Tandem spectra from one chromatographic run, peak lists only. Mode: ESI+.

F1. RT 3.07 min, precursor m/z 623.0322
STRONG [10-100%]: m/z 129.0778, 393.9634, 413.9680, 415.9661, 455.9831, 475.9898, 477.9853, 540.0043, 558.0131, 623.0320
WEAK [0-10%]: m/z 86.0666, 110.0451, 120.0551, 229.1384, 263.1238, 331.9456, 457.9782, 541.0066

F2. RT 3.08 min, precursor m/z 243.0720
STRONG [10-100%]: m/z 145.0531, 170.0509, 172.0663, 198.0478, 216.0601, 243.0725
WEAK [0-10%]: m/z 84.0505, 103.0266, 110.0463, 118.0399, 130.0411, 157.0423, 173.0706, 182.0506, 197.0623, 199.0503, 200.0630, 217.0618

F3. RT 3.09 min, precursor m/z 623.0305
STRONG [10-100%]: m/z 129.0776, 393.9632, 415.9666, 455.9839, 475.9893, 477.9851, 540.0041, 558.0145, 623.0310
WEAK [0-10%]: m/z 86.0662, 110.0443, 120.0545, 263.1260, 331.9425, 351.9502, 413.9711, 457.9763, 541.0057

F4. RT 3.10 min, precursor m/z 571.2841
STRONG [10-100%]: m/z 70.0325, 84.0503, 86.0663, 110.0453, 116.0455, 120.0560, 129.0778, 136.0519, 183.1295, 187.0872, 201.1059, 215.1214, 227.0859, 229.1004, 229.1389, 263.1232, 358.1866, 529.2961

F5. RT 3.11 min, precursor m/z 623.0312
STRONG [10-100%]: m/z 129.0774, 331.9434, 393.9613, 413.9693, 415.9652, 455.9820, 475.9894, 477.9849, 540.0036, 558.0144, 623.0317
WEAK [0-10%]: m/z 70.0337, 86.0667, 120.0547, 263.1251, 289.9321, 351.9501, 541.0027

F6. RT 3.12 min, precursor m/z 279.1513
STRONG [10-100%]: m/z 70.0330, 84.0507, 86.0661, 110.0442, 120.0546, 129.0771, 189.0570, 190.0426, 217.0539, 235.0658, 236.0687
WEAK [0-10%]: m/z 112.0541, 139.0636, 165.0573, 175.0973, 191.0468, 193.0539, 197.0871

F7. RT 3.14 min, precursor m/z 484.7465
STRONG [10-100%]: m/z 70.0328, 86.0667, 120.0541, 129.0783, 205.0794, 255.0937, 272.1230, 302.1380, 303.1412
WEAK [0-10%]: m/z 84.0516, 110.0448, 136.0511, 183.0993, 188.0509, 227.0970, 229.1387, 369.1805, 440.2197

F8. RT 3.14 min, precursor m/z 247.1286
STRONG [10-100%]: m/z 84.0506, 86.0656, 103.0267, 110.0428, 113.0069, 120.0553, 156.0678, 174.1075
WEAK [0-10%]: m/z 70.0331, 72.0487, 91.0260, 100.0473, 105.0405, 119.0452, 121.0602, 129.0466, 130.0415, 202.1036

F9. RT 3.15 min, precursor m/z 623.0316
STRONG [10-100%]: m/z 129.0770, 393.9639, 415.9641, 455.9816, 475.9896, 477.9854, 540.0030, 558.0160, 623.0331
WEAK [0-10%]: m/z 84.0504, 86.0666, 120.0540, 289.9305, 331.9464, 351.9510, 413.9740, 457.9770, 541.0102

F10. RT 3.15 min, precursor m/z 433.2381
STRONG [10-100%]: m/z 70.0325, 84.0509, 86.0662, 110.0443, 120.0546, 128.0818, 129.0778, 130.0384, 136.0516, 141.0788, 143.0938, 144.0587, 156.0536, 166.0654, 183.0933, 188.0528, 211.0900, 263.1238

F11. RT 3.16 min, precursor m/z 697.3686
STRONG [10-100%]: m/z 169.0764, 283.1278, 284.1312, 302.1389, 303.1428, 368.2201, 396.2175, 697.3671
WEAK [0-10%]: m/z 70.0333, 86.0665, 129.0771, 141.0782, 229.1360, 351.1935, 369.2240, 379.1900, 397.2214, 493.2743

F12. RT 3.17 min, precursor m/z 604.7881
STRONG [10-100%]: m/z 129.0774, 302.1383, 303.1402, 512.2047
WEAK [0-10%]: m/z 70.0331, 86.0671, 110.0451, 120.0546, 188.0525, 205.0791, 213.1055, 229.1387, 263.1233, 305.1216, 415.2267, 440.2177, 513.2125, 602.3062

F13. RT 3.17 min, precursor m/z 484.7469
STRONG [10-100%]: m/z 70.0334, 84.0511, 86.0671, 110.0442, 120.0553, 125.0447, 129.0777, 136.0504, 147.0902, 159.0697, 188.0505, 205.0788, 215.1226, 227.0937, 229.1374, 272.1201, 302.1384, 440.2190

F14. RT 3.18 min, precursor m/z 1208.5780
STRONG [10-100%]: m/z 1208.5811
WEAK [0-10%]: m/z 127.0112, 129.0824, 159.0425, 204.0679, 243.0113, 260.1808, 468.2445, 512.2134, 524.2936, 720.3706, 823.4424, 1205.5663, 1205.6561, 1206.4587, 1206.5240, 1206.5831, 1206.6528

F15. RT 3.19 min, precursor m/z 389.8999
STRONG [10-100%]: m/z 70.0332, 72.0497, 84.0514, 86.0668, 110.0441, 120.0554, 129.0776, 136.0517, 159.0665, 166.0698, 175.1010, 183.1288, 186.1046, 199.1641, 204.1153, 227.0867, 267.1660, 315.1576

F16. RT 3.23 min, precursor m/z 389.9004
STRONG [10-100%]: m/z 70.0335, 84.0147, 84.0506, 86.0663, 110.0436, 120.0544, 129.0774, 147.0894, 166.0657, 186.1049, 197.1093, 205.1135, 227.0871, 233.1521, 267.1695, 285.1789, 315.1539, 370.2710

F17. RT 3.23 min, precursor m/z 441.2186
STRONG [10-100%]: m/z 70.0338, 84.0508, 86.0662, 110.0450, 112.0604, 120.0555, 129.0772, 136.0516, 159.0681, 162.0695, 183.0935, 199.0893, 201.1014, 211.1252, 229.1374, 251.1362, 263.1197, 309.0751

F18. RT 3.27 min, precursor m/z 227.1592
STRONG [10-100%]: m/z 84.0507, 86.0661, 114.0648, 154.1377, 182.0643, 225.1234
WEAK [0-10%]: m/z 98.0339, 110.0473, 112.0846, 113.0067, 126.0660, 155.0516, 165.0341, 182.1336, 183.0699, 190.9814, 199.1636, 227.1577

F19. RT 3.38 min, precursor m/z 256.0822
STRONG [10-100%]: m/z 115.0271, 165.0478, 167.0522, 180.0616, 181.0674, 182.0768, 183.0800, 210.0739, 228.0853
WEAK [0-10%]: m/z 84.0511, 110.0452, 120.0549, 129.0765, 155.0621, 166.0531, 168.0584, 208.0560, 211.0765

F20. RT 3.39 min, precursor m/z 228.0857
STRONG [10-100%]: m/z 84.0502, 115.0271, 165.0485, 167.0516, 180.0619, 181.0659, 182.0769, 228.0863
WEAK [0-10%]: m/z 105.0412, 116.0330, 129.0781, 133.0425, 153.0239, 166.0517, 168.0605, 169.0638, 183.0818, 210.0736

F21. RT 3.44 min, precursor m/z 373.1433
STRONG [10-100%]: m/z 84.0508, 110.0444, 120.0540, 129.0771, 130.0394, 136.0520, 197.0402, 198.0480, 199.0526, 214.0451, 232.0547, 241.0598, 260.0530, 274.0936, 327.1401, 355.1296, 356.1339
WEAK [0-10%]: m/z 216.0572

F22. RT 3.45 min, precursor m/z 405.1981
STRONG [10-100%]: m/z 84.0513, 86.0667, 110.0430, 120.0565, 129.0787, 136.0511, 159.0708, 188.0495, 232.0563, 244.1154, 260.0511, 261.1464, 290.1039, 343.1103, 359.1876, 361.1196, 387.1881, 405.1947

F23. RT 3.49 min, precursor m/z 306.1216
STRONG [10-100%]: m/z 84.0502, 86.0665, 110.0464, 119.0140, 129.0771, 132.0544, 148.0292, 148.0513, 158.0368, 160.0544, 166.0686, 174.0327, 188.0498, 194.0645, 206.0661, 263.0681, 264.0698, 288.1124

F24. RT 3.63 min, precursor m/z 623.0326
STRONG [10-100%]: m/z 331.9431, 393.9641, 413.9704, 415.9656, 455.9840, 475.9892, 477.9853, 540.0034, 541.0063, 558.0150, 623.0316
WEAK [0-10%]: m/z 125.9677, 289.9306, 329.9483, 351.9520, 353.9465, 457.9789

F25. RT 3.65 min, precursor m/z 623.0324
STRONG [10-100%]: m/z 393.9652, 413.9697, 455.9847, 475.9884, 477.9852, 540.0026, 558.0138, 623.0323
WEAK [0-10%]: m/z 269.9230, 289.9307, 329.9485, 331.9427, 351.9525, 353.9479, 415.9648, 457.9788, 478.9810, 541.0052

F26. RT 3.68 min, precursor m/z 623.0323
STRONG [10-100%]: m/z 393.9620, 413.9697, 415.9658, 455.9817, 475.9876, 477.9857, 540.0045, 558.0156, 623.0320
WEAK [0-10%]: m/z 287.9344, 289.9295, 329.9482, 331.9423, 351.9528, 353.9464, 373.9581, 457.9781, 541.0059

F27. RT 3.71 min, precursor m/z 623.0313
STRONG [10-100%]: m/z 331.9447, 393.9617, 413.9691, 455.9816, 475.9892, 477.9848, 540.0040, 558.0156, 623.0316
WEAK [0-10%]: m/z 329.9488, 351.9500, 415.9686, 457.9788, 478.9831, 541.0078

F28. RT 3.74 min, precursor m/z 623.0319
STRONG [10-100%]: m/z 393.9623, 415.9647, 455.9825, 475.9904, 477.9860, 540.0042, 558.0150, 623.0314
WEAK [0-10%]: m/z 269.9242, 289.9285, 290.9160, 291.9274, 331.9456, 351.9514, 413.9696, 457.9810, 478.9800, 541.0048

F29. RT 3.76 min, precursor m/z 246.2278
STRONG [10-100%]: m/z 88.0467, 228.2162, 246.2277
WEAK [0-10%]: m/z 70.0337, 84.0496, 85.0739, 93.0438, 102.0641, 106.0583, 107.0606, 110.0449, 120.0561, 154.0464, 169.9898, 184.1875, 202.1996, 229.2189, 244.1924

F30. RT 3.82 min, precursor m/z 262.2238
STRONG [10-100%]: m/z 88.0469, 214.1994, 215.2016, 262.2244
WEAK [0-10%]: m/z 70.0341, 74.0315, 84.0506, 89.0498, 118.0624, 122.0551, 129.0766, 200.1844, 244.2075

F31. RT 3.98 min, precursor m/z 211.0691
STRONG [10-100%]: m/z 167.0401, 169.0551, 193.0573, 211.0691
WEAK [0-10%]: m/z 115.0277, 140.0265, 142.0421, 166.0448, 168.0461, 170.0582, 185.0509, 192.0494, 194.0603

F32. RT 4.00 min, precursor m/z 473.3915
STRONG [10-100%]: m/z 116.0446, 129.0776, 378.2959, 396.3051, 414.3146, 473.3901
WEAK [0-10%]: m/z 70.0349, 110.0456, 112.0489, 120.0554, 156.0539, 158.0616, 159.0666, 168.0912, 169.0815, 211.1284, 241.1130, 400.2277

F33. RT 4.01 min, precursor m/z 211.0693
STRONG [10-100%]: m/z 167.0394, 169.0549, 193.0575, 211.0689
WEAK [0-10%]: m/z 70.0331, 81.0388, 84.0511, 91.0268, 98.0308, 112.0612, 115.0275, 166.0441, 168.0485, 170.0578, 183.1279, 185.0528, 192.0467, 194.0624

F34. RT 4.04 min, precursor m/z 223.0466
STRONG [10-100%]: m/z 190.9819, 207.0146, 208.9934
WEAK [0-10%]: m/z 84.9305, 110.0443, 130.0463, 163.1016, 164.9640, 169.0104, 191.9785, 192.9792, 208.0156, 209.9935, 210.9899, 214.9706

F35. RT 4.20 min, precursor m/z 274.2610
STRONG [10-100%]: m/z 256.2489, 274.2604
WEAK [0-10%]: m/z 70.0332, 84.0501, 84.9296, 88.0462, 96.0539, 102.0632, 106.0585, 212.2202, 230.2317, 257.2523

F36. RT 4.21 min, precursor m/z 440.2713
STRONG [10-100%]: m/z 86.0664, 104.0802, 120.0547, 129.0777, 184.0535
WEAK [0-10%]: m/z 84.0479, 110.0439, 111.0492, 124.9738, 130.0248, 130.0440, 137.0537, 166.0398, 185.0592, 215.1270, 257.1988, 337.1994, 440.2704

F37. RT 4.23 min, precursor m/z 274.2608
STRONG [10-100%]: m/z 88.0465, 256.2499, 274.2610
WEAK [0-10%]: m/z 70.0340, 102.0635, 106.0588, 212.2194, 230.2311, 257.2505, 258.2530

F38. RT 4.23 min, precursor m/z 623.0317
STRONG [10-100%]: m/z 393.9634, 413.9697, 415.9666, 455.9825, 475.9891, 477.9853, 540.0039, 558.0150, 623.0308
WEAK [0-10%]: m/z 289.9308, 331.9445, 351.9515, 457.9799, 541.0070

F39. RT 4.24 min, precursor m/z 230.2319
STRONG [10-100%]: m/z 212.2205, 230.2306
WEAK [0-10%]: m/z 126.0667, 213.2219

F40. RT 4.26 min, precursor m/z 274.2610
STRONG [10-100%]: m/z 106.0590, 256.2491, 274.2606
WEAK [0-10%]: m/z 70.0341, 88.0462, 102.0606, 110.0433, 129.0784, 161.1105, 212.2190, 228.2123, 230.2335

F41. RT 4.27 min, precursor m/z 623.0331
STRONG [10-100%]: m/z 331.9422, 393.9628, 413.9703, 415.9687, 455.9839, 475.9903, 477.9853, 540.0035, 558.0157, 623.0327
WEAK [0-10%]: m/z 289.9307, 333.9413, 351.9482, 353.9479, 395.9601, 457.9754, 478.9855, 541.0083

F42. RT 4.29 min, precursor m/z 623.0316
STRONG [10-100%]: m/z 331.9446, 351.9495, 393.9638, 413.9710, 415.9659, 455.9830, 475.9901, 477.9841, 540.0038, 541.0080, 558.0146, 623.0315
WEAK [0-10%]: m/z 269.9246, 289.9325

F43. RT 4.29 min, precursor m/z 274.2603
STRONG [10-100%]: m/z 88.0474, 254.2334, 256.2482, 272.2442, 274.2612
WEAK [0-10%]: m/z 81.0008, 91.0244, 102.0637, 106.0591, 119.0563, 161.0737, 255.2398

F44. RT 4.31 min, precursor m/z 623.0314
STRONG [10-100%]: m/z 393.9620, 413.9713, 455.9815, 475.9904, 477.9850, 540.0034, 558.0178, 623.0309
WEAK [0-10%]: m/z 287.9366, 289.9319, 331.9415, 333.9402, 351.9508, 373.9571, 415.9671, 457.9767, 541.0033

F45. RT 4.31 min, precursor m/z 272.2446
STRONG [10-100%]: m/z 100.0477, 254.2333, 255.2361, 272.2442
WEAK [0-10%]: m/z 84.0496, 86.0298, 88.0452, 95.0536, 102.0634, 113.0447, 118.0596, 129.0796, 130.0379, 153.0367, 158.0888, 163.0270, 179.1235, 256.2436

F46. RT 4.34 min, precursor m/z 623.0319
STRONG [10-100%]: m/z 393.9632, 413.9709, 455.9829, 475.9887, 477.9846, 540.0040, 558.0135, 623.0315
WEAK [0-10%]: m/z 269.9250, 289.9322, 290.9132, 291.9237, 331.9443, 333.9406, 351.9517, 415.9687, 457.9760, 541.0070

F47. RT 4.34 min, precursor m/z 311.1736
STRONG [10-100%]: m/z 95.0562, 111.0175, 153.0324, 163.0923, 181.0328, 191.0850, 209.0992, 210.1040, 237.0958
WEAK [0-10%]: m/z 73.9928, 100.9925, 109.0351, 120.0549, 127.0863, 177.0716, 181.1028, 185.0801

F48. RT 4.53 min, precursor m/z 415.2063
STRONG [10-100%]: m/z 107.0583, 119.0592, 120.0628, 135.0562
WEAK [0-10%]: m/z 91.0250, 129.0304, 133.0420, 136.0599

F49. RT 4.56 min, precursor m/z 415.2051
STRONG [10-100%]: m/z 107.0590, 119.0598, 120.0624, 135.0566
WEAK [0-10%]: m/z 91.0268, 108.0615, 117.0443, 133.0412

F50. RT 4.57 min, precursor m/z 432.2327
STRONG [10-100%]: m/z 119.0596, 129.0771, 135.0565
WEAK [0-10%]: m/z 107.0575, 110.0447, 120.0629, 142.9888

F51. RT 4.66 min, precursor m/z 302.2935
STRONG [10-100%]: m/z 284.2811, 302.2931
WEAK [0-10%]: m/z 84.0505, 88.0449, 102.0633, 106.0586, 114.0332, 184.9558, 258.2658, 285.2863

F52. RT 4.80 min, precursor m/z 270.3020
STRONG [10-100%]: m/z 186.2015, 270.3016
WEAK [0-10%]: m/z 184.1860, 187.2057, 226.2366

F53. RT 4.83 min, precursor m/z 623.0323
STRONG [10-100%]: m/z 393.9638, 413.9700, 415.9634, 455.9818, 475.9889, 477.9844, 540.0048, 541.0078, 558.0155, 623.0315
WEAK [0-10%]: m/z 289.9273, 291.9266, 331.9463, 333.9351, 351.9506, 352.9371, 457.9796, 478.9841

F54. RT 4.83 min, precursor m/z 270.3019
STRONG [10-100%]: m/z 67.0207, 81.0394, 83.0559, 95.0562, 186.2036, 270.3021
WEAK [0-10%]: m/z 91.0274, 109.0746, 110.0777, 120.0556, 122.0785, 136.0366, 158.1707, 169.0986, 184.1867

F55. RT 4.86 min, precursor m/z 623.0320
STRONG [10-100%]: m/z 393.9666, 455.9812, 475.9925, 477.9860, 540.0027, 541.0057, 558.0140, 623.0323
WEAK [0-10%]: m/z 289.9294, 331.9441, 351.9544, 395.9572, 413.9732, 415.9648, 457.9724, 478.9809

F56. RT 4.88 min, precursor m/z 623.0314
STRONG [10-100%]: m/z 393.9661, 413.9712, 415.9659, 455.9822, 475.9908, 477.9836, 540.0045, 541.0047, 558.0136, 623.0320
WEAK [0-10%]: m/z 269.9230, 287.9358, 289.9321, 329.9462, 331.9460, 351.9504, 395.9631, 457.9770

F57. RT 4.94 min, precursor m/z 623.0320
STRONG [10-100%]: m/z 331.9446, 393.9620, 413.9716, 455.9818, 475.9904, 477.9859, 540.0044, 558.0137, 623.0314
WEAK [0-10%]: m/z 333.9404, 351.9503, 395.9615, 415.9676, 478.9794, 541.0066

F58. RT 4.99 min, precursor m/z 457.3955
STRONG [10-100%]: m/z 116.0445, 158.0592, 380.3088, 398.3196, 457.3949
WEAK [0-10%]: m/z 70.0329, 71.0171, 88.0459, 97.0738, 112.0493, 114.0280, 117.0469, 282.2658, 334.3010, 336.3178, 354.3280, 381.3118, 399.3230

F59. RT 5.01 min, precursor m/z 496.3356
STRONG [10-100%]: m/z 104.0786, 184.0541, 496.3370
WEAK [0-10%]: m/z 86.0659, 124.9736, 185.0582, 258.0950, 313.2642, 478.3201, 479.3359

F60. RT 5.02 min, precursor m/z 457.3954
STRONG [10-100%]: m/z 116.0446, 158.0589, 380.3081, 398.3193, 457.3949
WEAK [0-10%]: m/z 70.0331, 71.0175, 88.0467, 97.0720, 112.0481, 114.0282, 117.0477, 282.2679, 334.3018, 336.3201, 354.3258, 381.3109, 399.3250

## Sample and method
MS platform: impact HD
Sample: method: C18 reversed phase, positive ESI, Q-TOF (impact HD); run type: medium control; extract: 50% methanol in water; medium: ISP2 agar
Study: Amycolatopsis sp AA4 - small dataset
